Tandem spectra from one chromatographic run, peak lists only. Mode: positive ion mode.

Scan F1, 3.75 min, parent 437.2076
[135.0172 65]
[159.1126 68]
[161.0998 79]
[165.0412 66]
[209.0756 81]
[257.0419 68]
[263.1691 70]
[269.1367 65]
[326.6608 70]
[357.1965 68]
[402.1029 71]
[430.7469 68]
[434.3209 96]
[435.2756 100]

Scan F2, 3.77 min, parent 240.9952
[105.0339 7]
[109.1038 7]
[121.1542 7]
[141.1273 8]
[151.0337 7]
[161.0311 9]
[162.9727 100]
[163.0736 32]
[180.9846 28]
[191.0867 7]
[202.0739 8]
[211.0938 9]
[224.1233 8]
[239.1612 36]

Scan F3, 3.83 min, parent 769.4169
[355.1893 22]
[356.1955 5]
[437.1942 100]
[438.1967 32]

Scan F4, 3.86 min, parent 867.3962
[175.1135 5]
[228.0683 4]
[245.1539 7]
[339.1268 6]
[426.2655 4]
[436.0179 4]
[437.1927 21]
[438.1804 6]
[438.2091 5]
[450.2618 5]
[453.1664 100]
[454.1694 28]
[455.1637 17]
[456.1737 6]

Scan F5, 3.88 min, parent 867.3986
[152.9478 6]
[157.0057 6]
[165.1231 6]
[179.0380 8]
[188.1001 6]
[239.0348 7]
[327.1324 6]
[327.6690 7]
[437.1953 20]
[438.2030 10]
[453.1670 100]
[454.1709 27]
[455.1644 18]
[525.2339 7]

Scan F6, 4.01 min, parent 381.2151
[157.1008 72]
[165.0465 57]
[166.1195 43]
[169.0474 77]
[205.0814 76]
[258.0770 83]
[261.1747 44]
[281.1324 93]
[299.1139 48]
[305.1754 100]
[308.1371 46]
[350.2143 43]
[365.2177 44]
[379.2227 75]

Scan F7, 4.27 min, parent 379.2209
[136.0813 9]
[147.1147 9]
[149.0571 31]
[172.1187 10]
[205.0819 14]
[221.1138 100]
[275.1602 28]
[301.2124 11]
[310.1317 10]
[311.1454 9]
[333.1642 12]
[377.1889 10]
[377.2282 25]
[377.2924 9]

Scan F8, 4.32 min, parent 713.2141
[149.0570 9]
[156.1146 9]
[267.0535 11]
[337.1030 34]
[370.2666 10]
[395.9178 9]
[399.0738 100]
[399.2172 9]
[400.0811 39]
[401.2287 11]
[402.2184 10]
[403.2531 13]
[417.0842 16]
[540.1857 9]

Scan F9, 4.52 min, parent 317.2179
[101.9455 23]
[105.0737 27]
[149.0580 48]
[155.1055 22]
[157.0858 23]
[161.0931 26]
[162.9744 65]
[180.1315 25]
[215.1445 25]
[218.0957 26]
[240.9831 58]
[299.1968 63]
[309.1194 27]
[315.2255 100]

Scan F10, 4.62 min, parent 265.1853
[109.1018 44]
[117.0475 46]
[133.0979 46]
[173.0626 43]
[187.0836 50]
[187.1426 44]
[206.0892 49]
[209.1230 50]
[223.9513 45]
[242.1219 45]
[243.1108 50]
[253.0978 44]
[258.1603 48]
[263.1216 100]

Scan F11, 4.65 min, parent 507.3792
[148.9964 9]
[156.1370 9]
[201.1507 8]
[230.9597 8]
[237.1005 8]
[265.1761 100]
[266.0899 8]
[266.1859 22]
[277.2125 8]
[281.1463 9]
[290.2251 8]
[325.1847 10]
[429.2579 8]
[482.3124 9]

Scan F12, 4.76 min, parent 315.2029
[140.9834 30]
[149.0599 97]
[151.0659 31]
[188.1166 34]
[219.1376 38]
[238.0667 36]
[246.1707 37]
[257.0582 42]
[258.1219 33]
[264.1972 33]
[273.1980 33]
[279.2429 35]
[283.1653 33]
[313.1742 100]

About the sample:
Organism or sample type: Cyanobacteria
Acquired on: maXis
Preparation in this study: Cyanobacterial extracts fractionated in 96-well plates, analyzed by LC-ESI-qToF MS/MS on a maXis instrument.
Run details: method: LC-ESI-qToF MS/MS, maXis
Study: Cyanobacteria
